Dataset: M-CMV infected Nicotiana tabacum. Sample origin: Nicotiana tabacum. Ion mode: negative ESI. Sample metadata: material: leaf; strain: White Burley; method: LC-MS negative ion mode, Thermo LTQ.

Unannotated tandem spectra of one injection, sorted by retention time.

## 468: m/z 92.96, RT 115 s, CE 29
strong (>30%): 92.90
medium (5-30%): 91.86

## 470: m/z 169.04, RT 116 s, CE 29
strong (>30%): 152.02 152.95
medium (5-30%): 151.12 169.01
weak (<5%): 71.75

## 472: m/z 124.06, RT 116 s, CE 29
strong (>30%): 61.69 79.61
medium (5-30%): 104.79 123.82
weak (<5%): 91.99

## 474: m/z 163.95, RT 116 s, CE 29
strong (>30%): 147.06 163.99

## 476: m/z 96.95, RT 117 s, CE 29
strong (>30%): 96.71
weak (<5%): 52.78

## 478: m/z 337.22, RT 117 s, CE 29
strong (>30%): 191.01
medium (5-30%): 162.84

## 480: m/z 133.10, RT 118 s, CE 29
strong (>30%): 132.84
weak (<5%): 114.81

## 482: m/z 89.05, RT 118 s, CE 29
strong (>30%): 88.76
medium (5-30%): 88.05

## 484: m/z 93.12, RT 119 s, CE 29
strong (>30%): 92.74
weak (<5%): 62.01

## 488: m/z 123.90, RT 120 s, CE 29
strong (>30%): 61.79 79.84
medium (5-30%): 79.18 104.93 123.90
weak (<5%): 92.71 103.99

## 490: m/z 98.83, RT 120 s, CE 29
strong (>30%): 98.67
weak (<5%): 54.75

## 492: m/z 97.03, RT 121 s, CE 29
strong (>30%): 52.74

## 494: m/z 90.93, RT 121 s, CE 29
strong (>30%): 90.69
weak (<5%): 75.89

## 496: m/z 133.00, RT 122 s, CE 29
strong (>30%): 132.93
weak (<5%): 114.82

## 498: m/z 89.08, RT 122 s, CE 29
strong (>30%): 88.75
weak (<5%): 75.91

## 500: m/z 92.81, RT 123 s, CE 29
strong (>30%): 92.70
weak (<5%): 59.98 73.72

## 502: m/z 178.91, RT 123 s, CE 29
strong (>30%): 118.78 134.35 135.00 142.95 160.95
medium (5-30%): 86.82 88.85 106.70 112.90 130.86 132.92 135.91 179.09
weak (<5%): 100.72 148.87 149.89 158.81 160.30

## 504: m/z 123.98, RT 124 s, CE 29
strong (>30%): 61.67 79.72
medium (5-30%): 79.10 104.84 123.86
weak (<5%): 103.93

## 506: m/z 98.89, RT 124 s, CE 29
strong (>30%): 98.73
weak (<5%): 54.65

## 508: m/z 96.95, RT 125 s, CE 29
strong (>30%): 96.78
weak (<5%): 52.73

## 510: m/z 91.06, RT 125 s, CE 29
strong (>30%): 90.74
weak (<5%): 75.97 88.91

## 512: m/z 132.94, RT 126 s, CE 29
strong (>30%): 132.88
weak (<5%): 114.89

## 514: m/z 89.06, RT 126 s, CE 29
strong (>30%): 88.73
weak (<5%): 70.02 76.05

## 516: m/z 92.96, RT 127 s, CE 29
strong (>30%): 92.76
weak (<5%): 72.90

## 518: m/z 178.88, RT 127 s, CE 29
strong (>30%): 134.79 142.78 160.99
medium (5-30%): 86.68 88.81 100.93 112.88 118.95 130.76 132.99 134.01 179.24
weak (<5%): 106.48 124.84 148.88 150.01 150.84

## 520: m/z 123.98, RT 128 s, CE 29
strong (>30%): 61.69 79.63
medium (5-30%): 104.95 123.78
weak (<5%): 91.75 104.14

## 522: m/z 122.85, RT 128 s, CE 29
strong (>30%): 122.90
medium (5-30%): 77.59 103.87
weak (<5%): 58.63 59.62 91.03 93.68 104.75

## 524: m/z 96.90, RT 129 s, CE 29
strong (>30%): 96.78
weak (<5%): 52.74

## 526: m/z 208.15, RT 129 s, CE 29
strong (>30%): 164.04
medium (5-30%): 119.93 120.99 146.09 190.07
weak (<5%): 118.94 145.05 165.03 189.08 208.08

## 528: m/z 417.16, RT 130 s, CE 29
strong (>30%): 208.03
